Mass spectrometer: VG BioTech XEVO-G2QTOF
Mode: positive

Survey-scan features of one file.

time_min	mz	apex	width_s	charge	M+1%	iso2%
3.08	377.088	2.3e2	7	-	-	-
3.08	558.593	2.2e2	6	-	-	-
3.08	913.195	2.1e2	6	2	153	-
3.08	735.160	2.0e2	5	-	-	-
3.08	747.169	1.3e2	10	-	-	-
3.12	601.084	3.9e2	8	-	-	-
3.12	762.107	3.2e2	9	-	-	-
3.12	153.090	1.7e2	6	-	-	-
3.12	1114.171	1.6e2	4	-	-	-
3.12	134.038	1.5e2	6	-	-	-
3.12	251.144	1.5e2	9	-	-	-
3.13	179.033	3.6e2	9	-	-	-
3.13	710.196	2.6e2	4	-	-	-
3.13	148.058	1.6e2	7	-	-	-
3.13	762.086	1.3e2	7	-	-	-
3.13	374.577	1.2e2	7	-	-	-
3.15	560.121	3.6e2	3	-	-	-
3.15	148.061	1.8e2	15	-	-	-
3.15	129.054	1.4e2	8	-	-	-
3.16	472.236	3.4e2	5	-	-	-
3.17	454.018	2.6e2	8	-	-	-
3.17	498.015	1.7e2	10	-	-	-
3.17	128.949	1.6e2	3	-	-	-
3.18	693.205	1.4e2	10	-	-	-
3.18	325.081	1.1e2	8	-	-	-
3.18	209.151	1.3e2	3	-	-	-
3.18	154.989	1.1e2	8	-	-	-
3.19	130.048	2.0e2	7	-	-	-
3.19	269.998	1.4e2	5	-	-	-
3.19	694.269	1.3e2	4	-	-	-
3.20	158.001	1.7e2	6	-	-	-
3.21	251.139	1.7e2	4	-	-	-
3.21	484.215	1.1e2	4	-	-	-
3.22	169.089	1.2e2	4	-	-	-
3.24	111.018	2.6e2	6	-	-	-
3.24	449.042	1.4e2	5	-	-	-
3.25	171.994	1.8e2	8	-	-	-
3.26	207.139	3.2e2	3	-	-	-
3.26	154.993	1.7e2	8	-	-	-
3.26	147.928	1.1e2	6	-	-	-
3.27	130.965	3.8e2	12	-	-	-
3.27	420.195	3.4e2	3	-	-	-
3.27	456.072	2.9e2	3	-	-	-
3.27	177.057	2.1e2	4	-	-	-
3.27	473.252	1.2e2	5	-	-	-
3.27	153.129	1.1e2	3	-	-	-
3.27	184.982	1.1e2	3	-	-	-
3.27	167.105	1.8e2	8	-	-	-
3.27	89.507	1.7e2	5	-	-	-
3.27	308.092	1.4e2	5	-	-	-
3.29	709.210	2.6e2	4	-	-	-
3.29	405.172	2.4e2	3	-	-	-
3.29	451.127	1.7e2	2	-	-	-
3.30	289.070	3.5e2	4	-	-	-
3.30	365.063	2.0e2	2	-	-	-
3.30	113.962	1.1e2	7	-	-	-
3.30	479.150	3.3e2	5	-	-	-
3.30	186.955	3.3e2	11	-	-	-
3.30	111.021	2.6e2	10	-	-	-
3.30	182.982	2.0e2	8	-	-	-
3.30	409.186	1.4e2	2	-	-	-
3.30	956.289	1.2e2	2	-	-	-
3.30	182.081	1.2e2	4	-	-	-
3.30	405.159	1.1e2	3	-	-	-
3.31	356.107	2.5e2	2	-	-	-
3.32	709.189	3.7e2	4	-	-	-
3.32	595.160	3.6e2	2	-	-	-
3.32	746.183	2.9e2	1	-	-	-
3.32	409.130	2.1e2	3	-	-	-
3.32	955.284	1.1e2	3	-	-	-
3.32	127.075	2.2e2	8	-	-	-
3.33	399.627	3.3e2	2	-	-	-
3.33	408.634	3.2e2	3	1	22	-
3.33	207.068	2.5e2	2	-	-	-
3.33	128.950	2.5e2	3	-	-	-
3.33	595.177	2.0e2	3	-	-	-
3.33	171.995	2.0e2	2	-	-	-
3.33	225.076	1.6e2	2	-	-	-
3.33	707.191	1.3e2	8	-	-	-
3.33	307.088	1.1e2	2	-	-	-
3.33	227.126	1.1e2	4	-	-	-
3.33	110.019	3.2e2	4	-	-	-
3.33	395.074	2.7e2	2	-	-	-
3.33	251.135	1.2e2	5	-	-	-
3.34	308.087	1.9e2	1	-	-	-
3.34	112.018	1.9e2	2	-	-	-
3.35	707.168	2.3e2	3	-	-	-
3.35	147.931	1.4e2	9	-	-	-
3.35	710.183	1.2e2	6	-	-	-
3.36	169.972	3.3e2	4	-	-	-
3.36	212.164	1.6e2	4	-	-	-
3.36	182.989	1.4e2	3	-	-	-
3.36	655.191	1.4e2	4	-	-	-
3.36	747.161	1.1e2	5	-	-	-
3.39	129.053	3.9e2	5	-	-	-
3.39	395.053	3.4e2	6	-	-	-
3.39	209.154	3.1e2	8	-	-	-
3.39	709.181	2.9e2	4	-	-	-
3.39	195.027	1.9e2	4	-	-	-
3.39	647.704	1.3e2	4	-	-	-
3.39	238.051	1.1e2	7	-	-	-
3.41	470.149	3.7e2	8	-	-	-
3.41	288.016	3.2e2	5	-	-	-
3.41	707.181	3.1e2	5	-	-	-
3.41	148.057	2.5e2	4	-	-	-
3.41	147.065	1.8e2	5	-	-	-
3.41	515.112	1.7e2	6	-	-	-
3.42	377.088	2.1e2	6	-	-	-
3.42	408.005	1.8e2	5	-	-	-
3.43	154.990	1.6e2	7	-	-	-
3.43	149.930	1.2e2	7	-	-	-
3.43	183.096	1.2e2	6	-	-	-
3.44	721.210	2.6e2	3	-	-	-
3.44	177.057	2.0e2	4	-	-	-
3.44	700.267	2.0e2	4	-	-	-
3.44	141.960	1.6e2	13	-	-	-
3.44	342.130	1.2e2	4	-	-	-
3.45	169.978	2.1e2	4	-	-	-
3.45	147.116	1.4e2	4	-	-	-
3.45	202.954	1.4e2	3	-	-	-
3.45	572.172	1.3e2	10	-	-	-
3.46	209.148	1.6e2	7	-	-	-
3.46	182.985	1.5e2	4	-	-	-
3.46	151.074	1.1e2	6	-	-	-
3.46	440.108	1.6e2	4	-	-	-
3.47	611.160	3.6e2	6	-	-	-
3.47	251.142	1.4e2	4	-	-	-
3.47	113.060	1.1e2	4	-	-	-
3.48	161.131	3.0e2	3	-	-	-
3.48	426.154	2.4e2	3	-	-	-
3.48	95.083	1.9e2	2	-	-	-
3.48	356.114	1.4e2	6	-	-	-
3.48	123.080	1.4e2	8	-	-	-
3.48	436.107	1.3e2	3	-	-	-
3.49	148.062	1.4e2	5	-	-	-
3.49	199.990	1.2e2	12	-	-	-
3.50	165.051	1.9e2	5	-	-	-
3.53	534.209	2.4e2	5	-	-	-
3.53	89.504	1.2e2	5	-	-	-
3.54	111.019	2.8e2	15	-	-	-
3.54	111.984	1.1e2	8	-	-	-
3.55	308.094	1.4e2	5	-	-	-
3.56	293.099	1.8e2	4	-	-	-
3.56	563.683	1.3e2	4	-	-	-
3.56	141.956	1.2e2	6	-	-	-
3.56	197.113	3.0e2	6	-	-	-
3.56	153.129	1.6e2	1	-	-	-
3.56	110.520	1.3e2	8	-	-	-
3.57	175.146	2.0e2	1	-	-	-
3.57	199.984	1.3e2	4	-	-	-
3.57	345.132	3.5e2	5	-	-	-
3.57	432.147	2.5e2	3	-	-	-
3.57	186.954	2.3e2	5	-	-	-
3.57	542.666	1.9e2	8	-	-	-
3.58	421.146	1.9e2	2	-	-	-
3.58	346.139	1.5e2	2	-	-	-
3.58	137.059	1.4e2	3	-	-	-
3.58	177.061	1.2e2	2	-	-	-
3.58	165.089	1.1e2	9	-	-	-
3.59	572.190	2.8e2	2	2	46	-
3.59	158.004	1.8e2	4	-	-	-
3.59	463.159	1.8e2	2	-	-	-
3.59	149.932	1.4e2	6	-	-	-
3.59	169.976	2.4e2	6	-	-	-
3.59	183.100	1.6e2	7	-	-	-
3.59	202.954	1.5e2	6	-	-	-
3.59	181.124	1.2e2	3	-	-	-
3.60	171.994	1.8e2	3	-	-	-
3.60	130.007	1.4e2	3	-	-	-
3.60	128.949	3.7e2	3	-	-	-
3.60	542.674	2.6e2	8	-	-	-
3.60	355.105	2.5e2	14	-	-	-
3.60	199.989	1.3e2	4	-	-	-
3.61	110.020	3.3e2	5	-	-	-
3.61	182.985	2.5e2	3	-	-	-
3.61	159.965	1.1e2	8	-	-	-
3.62	494.596	1.7e2	4	-	-	-
3.62	444.594	2.2e2	3	-	-	-
3.63	148.059	1.4e2	8	-	-	-
3.64	494.579	3.6e2	2	-	-	-
3.64	571.187	3.6e2	5	-	-	-
3.64	960.193	2.0e2	5	2	69	-
3.64	430.097	1.7e2	4	-	-	-
3.64	535.181	1.4e2	3	-	-	-
3.64	444.610	1.1e2	7	-	-	-
3.64	852.276	2.8e2	2	1	43	-
3.64	494.089	2.7e2	7	2	88	-
3.64	834.295	1.7e2	2	-	-	-
3.64	1398.352	1.4e2	1	-	-	-
3.64	477.606	1.4e2	7	-	-	-
3.65	936.259	3.5e2	6	-	-	-
3.65	951.226	1.4e2	5	-	-	-
3.65	534.203	3.4e2	5	-	-	-
3.65	959.204	2.8e2	3	-	-	-
3.65	959.687	2.1e2	3	-	-	-
3.65	563.192	2.1e2	5	-	-	-
3.65	391.080	1.3e2	4	-	-	-
3.68	444.096	2.9e2	6	-	-	-
3.68	443.294	2.5e2	3	-	-	-
3.69	515.097	1.9e2	6	-	-	-
3.69	571.682	1.1e2	6	-	-	-
3.70	465.098	3.2e2	5	-	-	-
3.70	445.101	1.6e2	4	-	-	-
3.71	834.271	1.4e2	7	-	-	-
3.71	514.603	1.4e2	5	-	-	-
3.71	526.616	3.1e2	5	-	-	-
3.71	511.136	2.1e2	2	-	-	-
3.71	817.267	1.7e2	3	-	-	-
3.71	199.132	1.2e2	8	-	-	-
3.71	943.701	1.1e2	3	-	-	-
3.72	936.244	3.0e2	8	-	-	-
3.72	534.612	2.5e2	5	-	-	-
3.72	207.138	1.9e2	3	-	-	-
3.73	506.094	2.2e2	3	-	-	-
3.73	422.108	1.5e2	4	-	-	-
3.73	571.199	1.2e2	3	-	-	-
3.73	158.000	1.2e2	6	-	-	-
3.74	528.619	1.6e2	4	-	-	-
3.74	144.084	1.3e2	8	-	-	-
3.74	507.602	1.1e2	4	-	-	-
3.75	936.263	1.6e2	4	-	-	-
3.75	528.602	1.4e2	4	2	67	-
3.77	182.983	1.6e2	10	-	-	-
3.77	148.058	1.6e2	6	-	-	-
3.78	641.171	1.6e2	5	-	-	-
3.81	207.141	2.0e2	5	-	-	-
3.81	130.050	2.0e2	5	-	-	-
3.81	169.974	1.4e2	7	-	-	-
3.81	293.109	1.3e2	5	-	-	-
3.81	183.102	1.2e2	7	-	-	-
3.81	129.092	1.1e2	5	-	-	-
3.83	651.221	3.1e2	5	-	-	-
3.83	651.243	2.1e2	7	-	-	-
3.83	164.040	2.0e2	2	-	-	-
3.84	369.126	3.1e2	5	-	-	-
3.84	308.089	1.3e2	12	-	-	-
3.84	609.179	1.3e2	2	-	-	-
3.85	355.098	2.4e2	9	-	-	-
3.85	112.019	2.1e2	3	-	-	-
3.85	446.180	2.2e2	2	1	22	-
3.85	155.105	1.9e2	2	-	-	-
3.85	645.192	1.8e2	3	-	-	-
3.85	571.185	1.7e2	3	-	-	-
3.85	407.076	1.3e2	3	-	-	-
3.85	607.145	1.2e2	3	-	-	-
3.85	199.984	1.1e2	9	-	-	-
3.85	158.007	1.1e2	4	-	-	-
3.86	141.958	1.9e2	3	-	-	-
3.86	153.125	1.6e2	9	-	-	-
3.86	128.950	3.0e2	11	-	-	-
3.87	365.137	1.3e2	2	-	-	-
3.87	189.129	1.2e2	8	-	-	-
3.87	154.990	2.0e2	5	-	-	-
3.87	325.069	1.8e2	2	-	-	-
3.88	110.017	2.8e2	4	-	-	-
3.88	169.978	2.1e2	8	-	-	-
3.88	918.271	1.7e2	1	-	-	-
3.88	188.958	1.2e2	2	-	-	-
3.88	225.149	4.0e2	5	-	-	-
3.88	934.243	2.8e2	1	-	-	-
3.88	110.021	2.8e2	4	-	-	-
3.88	777.268	1.8e2	3	-	-	-
3.88	777.233	1.3e2	4	-	-	-
3.89	511.188	1.3e2	5	-	-	-
3.89	158.003	1.2e2	8	-	-	-
3.89	159.962	1.1e2	7	-	-	-
3.90	535.143	3.3e2	5	-	-	-
3.90	627.148	1.8e2	3	-	-	-
3.90	535.160	1.4e2	5	-	-	-
3.90	387.205	1.1e2	7	-	-	-
3.91	574.286	2.1e2	2	-	-	-
3.91	450.125	1.6e2	4	-	-	-
3.91	627.195	1.5e2	5	-	-	-
3.91	483.204	1.4e2	5	-	-	-
3.91	186.962	1.4e2	6	-	-	-
3.91	182.078	1.3e2	3	-	-	-
3.92	649.116	3.2e2	5	-	-	-
3.92	301.032	3.0e2	5	-	-	-
3.92	149.932	1.9e2	5	-	-	-
3.92	305.052	1.8e2	4	-	-	-
3.92	533.125	1.2e2	5	-	-	-
3.93	191.143	2.6e2	6	-	-	-
3.93	182.082	1.8e2	5	-	-	-
3.96	476.190	2.3e2	6	-	-	-
3.96	130.050	1.5e2	9	-	-	-
3.96	729.381	1.4e2	5	-	-	-
3.96	155.108	1.4e2	5	-	-	-
3.96	171.990	1.3e2	10	-	-	-
3.96	156.963	1.1e2	4	-	-	-
3.97	182.989	1.8e2	4	-	-	-
3.97	975.238	1.5e2	5	-	-	-
3.97	163.131	1.5e2	4	-	-	-
3.97	355.098	2.0e2	2	-	-	-
3.97	613.161	1.5e2	2	-	-	-
3.97	133.099	3.3e2	1	-	-	-
3.97	129.091	1.2e2	6	-	-	-
3.98	112.017	2.5e2	2	-	-	-
3.98	303.039	1.9e2	2	-	-	-
3.98	948.291	1.7e2	4	-	-	-
3.98	141.959	1.4e2	1	-	-	-
3.98	110.019	3.6e2	9	-	-	-
3.98	167.107	2.0e2	6	-	-	-
3.98	177.051	1.4e2	2	-	-	-
3.98	949.309	1.1e2	2	-	-	-
3.98	209.153	3.0e2	4	-	-	-
3.98	139.987	1.2e2	5	-	-	-
3.98	571.198	1.1e2	2	-	-	-
3.99	184.987	1.6e2	1	-	-	-
3.99	493.190	1.4e2	2	-	-	-
3.99	834.306	1.3e2	2	-	-	-
3.99	544.163	3.4e2	3	-	-	-
3.99	837.293	1.6e2	2	-	-	-
3.99	160.094	1.2e2	2	-	-	-
3.99	157.082	1.2e2	2	-	-	-
3.99	149.929	1.1e2	5	-	-	-
4.00	206.082	2.2e2	3	-	-	-
4.00	934.249	1.7e2	2	-	-	-
4.00	177.059	1.1e2	2	-	-	-
4.01	141.089	1.6e2	4	-	-	-
4.01	492.690	1.2e2	1	-	-	-
4.01	355.103	3.5e2	6	-	-	-
4.01	343.080	3.5e2	3	-	-	-
4.01	287.052	1.4e2	2	-	-	-
4.01	206.078	1.2e2	2	-	-	-
4.01	186.957	3.4e2	4	-	-	-
4.01	199.986	1.2e2	3	-	-	-
4.02	836.293	3.6e2	2	-	-	-
4.02	154.990	1.7e2	3	-	-	-
4.03	778.245	2.5e2	3	-	-	-
4.03	977.300	2.2e2	2	1	66	-
4.03	611.154	3.1e2	2	-	-	-
4.03	652.244	2.7e2	1	-	-	-
4.03	977.274	1.4e2	2	-	-	-
4.03	611.605	1.3e2	2	-	-	-
4.04	169.978	2.9e2	7	-	-	-
4.04	733.530	2.3e2	3	-	-	-
4.04	778.276	1.9e2	4	-	-	-
4.04	916.247	1.8e2	3	-	-	-
4.04	932.254	1.6e2	1	-	-	-
4.04	293.100	1.2e2	1	-	-	-
4.04	572.282	3.3e2	3	1	42	-
4.04	734.334	2.5e2	3	-	-	-
4.04	181.122	1.9e2	5	-	-	-
4.04	933.244	1.7e2	3	-	-	-
4.04	572.270	3.4e2	4	1	41	-
4.04	916.896	2.7e2	3	-	-	-
4.04	734.317	2.4e2	6	-	-	-
4.04	947.293	2.3e2	2	-	-	-
4.04	916.653	1.4e2	4	2	154	-
4.04	183.103	1.3e2	3	-	-	-
4.05	734.519	2.5e2	3	-	-	-
4.05	182.987	2.4e2	6	-	-	-
4.05	917.139	2.2e2	3	2	95	-
4.05	158.003	1.6e2	3	-	-	-
4.05	179.106	1.2e2	2	-	-	-
4.05	607.157	1.1e2	3	-	-	-
4.05	779.256	1.5e2	6	-	-	-
4.06	779.281	2.2e2	5	-	-	-
4.06	147.043	2.0e2	2	-	-	-
4.06	518.016	1.8e2	2	-	-	-
4.06	184.985	1.4e2	3	-	-	-
4.07	355.096	1.5e2	6	-	-	-
4.08	467.119	3.6e2	5	-	-	-
4.09	301.033	2.6e2	5	-	-	-
4.12	950.109	2.1e2	3	-	-	-
4.12	371.203	1.3e2	4	-	-	-
4.13	448.101	3.1e2	6	-	-	-
4.13	186.957	2.0e2	5	-	-	-
4.13	209.156	1.5e2	11	-	-	-
4.14	182.983	2.8e2	6	-	-	-
4.15	625.146	2.7e2	3	-	-	-
4.16	285.043	2.1e2	2	-	-	-
4.16	821.290	2.0e2	2	-	-	-
4.16	111.023	2.6e2	3	-	-	-
4.16	465.095	2.0e2	3	-	-	-
4.16	671.177	1.3e2	4	-	-	-
4.18	128.948	2.6e2	2	-	-	-
4.18	653.162	1.4e2	3	-	-	-
4.19	613.194	3.7e2	4	-	-	-
4.19	199.982	1.1e2	3	-	-	-
4.19	595.195	3.2e2	5	-	-	-
4.19	288.053	1.9e2	3	-	-	-
4.19	506.206	1.9e2	3	-	-	-
4.19	182.986	1.5e2	3	-	-	-
4.19	190.960	1.4e2	6	-	-	-
4.19	184.983	1.4e2	2	-	-	-
4.19	171.144	1.2e2	6	-	-	-
4.19	147.932	1.2e2	8	-	-	-
4.20	837.268	2.1e2	2	-	-	-
4.20	582.195	2.1e2	2	-	-	-
4.21	344.149	1.8e2	3	-	-	-
4.21	188.957	1.3e2	7	-	-	-
4.23	581.213	3.6e2	7	-	-	-
4.23	625.176	2.9e2	6	-	-	-
4.26	465.111	1.1e2	6	-	-	-
4.27	197.118	4.0e2	5	-	-	-
4.27	591.162	3.5e2	4	1	37	-
4.27	109.101	1.6e2	6	-	-	-
4.27	765.149	1.3e2	4	-	-	-
4.28	141.092	1.7e2	4	-	-	-
